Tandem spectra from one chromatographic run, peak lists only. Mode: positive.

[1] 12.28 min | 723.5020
- major [25-100%]: 117.0910,438.2847,467.3093,496.3241,496.8313,525.3511,554.3720,563.3739,583.3967,642.4199

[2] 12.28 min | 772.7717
- minor [0-25%]: 117.0907,175.1319,389.2497,409.2701,467.3124,554.3738,583.4009,583.8953,699.4767
- major [25-100%]: 772.7743

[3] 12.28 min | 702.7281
- minor [0-25%]: 108.0840,137.1065,175.1339,415.9403,438.2843,467.3163,525.3440,554.3666,583.3903
- major [25-100%]: 702.7294

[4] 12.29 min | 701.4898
- major [25-100%]: 108.0861,157.1235,380.2477,409.2655,409.7667,525.3502,540.8594,554.8736,598.3982,612.4120

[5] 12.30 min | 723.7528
- major [25-100%]: 117.0921,175.1335,380.2398,389.2575,467.3053,468.3055,496.3288,554.3760,583.3903,642.4240

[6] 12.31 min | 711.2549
- major [25-100%]: 389.2465,409.2690,417.2650,447.2923,475.8069,496.3272,533.3440,554.3771,562.3664,591.3885

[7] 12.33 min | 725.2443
- minor [0-25%]: 410.2647,438.2910,467.3130,496.3293,525.3521,583.3910,584.3872,613.4041,641.4291
- major [25-100%]: 725.2430

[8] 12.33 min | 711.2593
- major [25-100%]: 117.0919,175.1329,380.2430,438.2845,446.2885,467.3097,475.3065,496.3298,525.3516,554.3720

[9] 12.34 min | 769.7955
- major [25-100%]: 117.0903,175.1322,431.2802,467.3053,496.3322,525.3508,554.3724,592.3796,612.4176,737.5028

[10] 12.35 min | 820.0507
- minor [0-25%]: 115.0765,117.0920,175.1333,504.3331,664.9419,783.5253,816.2998,816.5479,816.8084
- major [25-100%]: 820.0536

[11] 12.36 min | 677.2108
- minor [0-25%]: 380.2481,397.3005,431.2787,460.3022,496.3345,496.8355,525.3511,547.3661,605.4089
- major [25-100%]: 677.2111

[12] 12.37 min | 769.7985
- major [25-100%]: 117.0916,371.2416,421.9272,438.2914,441.2801,467.3063,479.9706,525.3533,554.3683,679.4474

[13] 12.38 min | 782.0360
- major [25-100%]: 117.0909,175.1337,186.1246,438.2893,467.3079,525.3534,525.8580,612.4099,641.4395,672.4332

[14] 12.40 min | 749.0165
- major [25-100%]: 117.0895,137.1076,175.1327,313.1928,453.2931,479.3084,540.8469,569.3827,746.5094,746.7627

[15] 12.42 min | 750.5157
- minor [0-25%]: 117.0908,157.1226,175.1309,402.2549,453.2898,525.3500,533.3450,554.3669,569.3771
- major [25-100%]: 750.5058

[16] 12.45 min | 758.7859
- major [25-100%]: 115.0761,117.0910,175.1352,233.1743,389.2478,438.2844,467.3076,496.3321,692.4733,713.7423

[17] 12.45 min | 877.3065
- major [25-100%]: 380.2446,409.2632,438.2878,467.3084,496.3299,525.3524,554.3724,583.3893,612.4113,641.4324

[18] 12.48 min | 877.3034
- major [25-100%]: 409.2667,438.2881,467.3079,467.8084,496.3313,525.3506,554.3705,583.3938,612.9154,641.4355

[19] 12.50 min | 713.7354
- minor [0-25%]: 409.2656,417.2623,438.2877,496.3304,504.3197,525.8544,554.3733,670.4502,679.4595
- major [25-100%]: 713.7359

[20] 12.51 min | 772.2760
- minor [0-25%]: 117.0912,380.2471,409.2706,438.2872,467.3114,554.3710,612.4160,641.4340,650.4231
- major [25-100%]: 772.2712

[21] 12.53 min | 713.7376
- minor [0-25%]: 117.0905,460.3102,467.3051,496.8266,525.3519,583.3899,620.4048,621.4140,679.4618
- major [25-100%]: 713.7322

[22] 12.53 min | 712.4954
- major [25-100%]: 117.0910,157.1076,496.3190,504.3253,525.3439,525.8470,533.3515,562.3660,591.8900,612.4161

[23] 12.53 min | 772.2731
- minor [0-25%]: 175.1312,447.2855,467.3121,476.3008,505.3259,525.8494,554.3751,670.4564,737.4974
- major [25-100%]: 772.2704

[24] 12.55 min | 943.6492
- minor [0-25%]: 99.0807,117.0908,175.1324,307.2651,467.3081,504.3247,525.3539,649.9378,942.0101
- major [25-100%]: 943.6508

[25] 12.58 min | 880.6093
- minor [0-25%]: 409.2669,438.2881,467.3086,496.3296,496.8299,525.3517,554.3707,583.3922,612.4129
- major [25-100%]: 880.6095

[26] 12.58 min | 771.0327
- major [25-100%]: 115.0743,117.0907,175.1298,380.2408,467.3046,525.3435,525.8536,554.3695,641.4285,679.4597

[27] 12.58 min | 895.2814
- minor [0-25%]: 99.0811,117.0898,438.2875,467.8125,489.3231,496.3347,547.3580,612.4117,692.4693
- major [25-100%]: 895.2799

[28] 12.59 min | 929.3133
- minor [0-25%]: 117.0910,157.1216,540.3624,554.3643,575.5064,601.5172,880.2786,880.6091,927.3161
- major [25-100%]: 929.3087

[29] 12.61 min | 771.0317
- major [25-100%]: 117.0896,157.1216,233.1745,389.2345,409.2686,438.2851,467.3077,496.8287,621.4025,737.4921

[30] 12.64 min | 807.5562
- major [25-100%]: 99.0820,175.1314,233.1714,371.2372,468.3019,533.3464,635.9278,772.7803,805.5317,805.7880

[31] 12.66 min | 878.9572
- major [25-100%]: 409.2664,438.2862,467.3098,496.3290,496.8308,525.3489,554.3737,583.3911,583.8905,612.4109

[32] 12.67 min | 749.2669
- major [25-100%]: 108.0856,157.1201,186.1230,431.2789,438.2812,496.3304,519.8304,583.3875,670.4556,743.9984

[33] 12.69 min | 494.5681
- minor [0-25%]: 242.2899,492.5479
- major [25-100%]: 494.5684

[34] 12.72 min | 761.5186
- minor [0-25%]: 175.1334,215.1443,409.2655,425.2642,467.3126,496.3306,525.3524,554.8715,641.4370
- major [25-100%]: 761.5150

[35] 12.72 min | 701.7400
- major [25-100%]: 108.0892,273.1911,389.2520,424.2780,453.2921,482.3126,496.3340,612.4100,612.9272,698.4582

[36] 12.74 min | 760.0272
- major [25-100%]: 117.0891,409.2655,467.3076,496.3253,525.8541,541.8412,583.3864,612.4178,641.4283,657.4296

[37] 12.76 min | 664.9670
- major [25-100%]: 409.2692,438.7889,467.3031,496.3310,525.3468,525.8550,526.3514,554.8738,612.4097,621.4268

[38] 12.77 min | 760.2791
- major [25-100%]: 117.0884,157.1235,175.1335,186.1226,438.2888,466.3099,467.3108,496.3230,554.3733,686.9567

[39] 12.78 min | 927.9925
- major [25-100%]: 157.1206,175.1307,337.1670,409.2669,496.8271,525.8535,554.3690,575.5010,601.5223,880.6061

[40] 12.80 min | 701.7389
- major [25-100%]: 117.0927,409.7693,445.2912,467.2969,525.3455,540.3457,569.3799,656.9412,698.6601,699.6504

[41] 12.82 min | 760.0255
- major [25-100%]: 117.0896,233.1771,409.2643,421.2402,467.3026,483.2995,525.8507,554.3719,583.8973,612.9099

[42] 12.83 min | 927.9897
- major [25-100%]: 99.0788,175.1338,395.2514,482.3116,496.3286,525.3550,577.5200,601.5150,627.4317,926.1120

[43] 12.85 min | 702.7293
- minor [0-25%]: 175.1313,395.2522,409.2710,435.2835,438.2830,467.8073,482.8178,554.3715,612.4148
- major [25-100%]: 702.7277

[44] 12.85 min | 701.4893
- major [25-100%]: 157.1173,186.1238,366.2412,389.2537,438.2867,503.3380,511.3413,525.3435,541.3658,698.6604

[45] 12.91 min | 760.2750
- major [25-100%]: 117.0911,175.1333,447.2975,467.3093,496.3388,541.3547,554.3698,570.3677,612.4125,641.4479

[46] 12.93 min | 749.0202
- major [25-100%]: 99.0807,175.1326,470.3022,490.3165,525.3528,547.3566,548.3486,606.9026,612.4047,612.9082

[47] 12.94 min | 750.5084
- minor [0-25%]: 117.0898,175.1347,233.1730,431.2779,438.2896,467.3085,554.3688,583.3917,635.4149
- major [25-100%]: 750.5098

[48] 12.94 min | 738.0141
- major [25-100%]: 99.0806,117.0894,233.1769,438.2854,468.3023,497.3132,525.3557,526.3422,555.8581,670.4532

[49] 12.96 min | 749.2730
- major [25-100%]: 117.0925,157.1202,175.1323,380.2468,432.2732,438.2883,467.3072,525.3515,583.3956,612.4127

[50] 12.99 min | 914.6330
- minor [0-25%]: 115.0751,117.0912,175.1348,438.2903,467.3117,489.3220,496.3281,634.4225,911.6267
- major [25-100%]: 914.6298

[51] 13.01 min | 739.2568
- minor [0-25%]: 117.0918,175.1337,186.1216,467.3105,468.3025,496.3355,526.3489,613.4025,736.4833
- major [25-100%]: 739.2526

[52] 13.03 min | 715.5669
- minor [0-25%]: 336.2221,337.2219,573.4904,713.2946,713.4830,713.5417,713.7373,713.9833
- major [25-100%]: 335.2188,715.5635

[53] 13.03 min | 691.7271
- minor [0-25%]: 117.0900,381.3510,389.2580,409.2669,460.3038,467.3108,489.3239,526.3533,689.6600
- major [25-100%]: 691.7240

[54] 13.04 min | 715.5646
- minor [0-25%]: 336.2230,337.2245,573.4926,670.4582,713.4859,713.5477,713.7299,713.9824
- major [25-100%]: 335.2199,715.5657

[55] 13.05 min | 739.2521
- minor [0-25%]: 117.0916,409.7705,410.2689,438.2889,526.3452,554.3748,642.4358,736.4971,737.4987
- major [25-100%]: 739.2521

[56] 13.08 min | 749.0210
- major [25-100%]: 117.0900,175.1296,467.3108,496.3284,525.8509,548.3507,554.3738,583.3928,612.4127,641.4333

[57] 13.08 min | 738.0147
- major [25-100%]: 117.0903,175.1339,186.1257,409.2642,438.2828,439.2817,467.3125,525.3469,555.3716,736.4984

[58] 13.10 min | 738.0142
- major [25-100%]: 164.0076,175.1310,409.2665,438.2836,467.3048,526.3470,595.4711,599.5040,671.4565,736.4959

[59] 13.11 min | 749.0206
- major [25-100%]: 99.0803,117.0906,409.2663,429.2834,438.2879,467.3120,496.3327,496.8317,525.3474,745.5010

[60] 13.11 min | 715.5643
- minor [0-25%]: 336.2225,575.4960,713.7307,713.9855
- major [25-100%]: 333.2047,335.2188,573.4888,574.4897,713.5467,715.5628

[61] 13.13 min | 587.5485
- minor [0-25%]: 585.4889
- major [25-100%]: 587.5489

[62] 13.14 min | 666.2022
- minor [0-25%]: 226.9483,380.2466,438.2858,467.3084,496.3267,496.8290,525.8554,554.3669,612.9164
- major [25-100%]: 666.2027

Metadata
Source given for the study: food metagenome
Acquired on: maXis
Preparation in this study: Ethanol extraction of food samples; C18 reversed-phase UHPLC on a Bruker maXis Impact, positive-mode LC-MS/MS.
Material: pine nuts from club med salad
Method: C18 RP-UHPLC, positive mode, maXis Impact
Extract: ethanol
Food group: Pine_nuts_Pignolias
Title: GFOP - Food - Plate15 grain
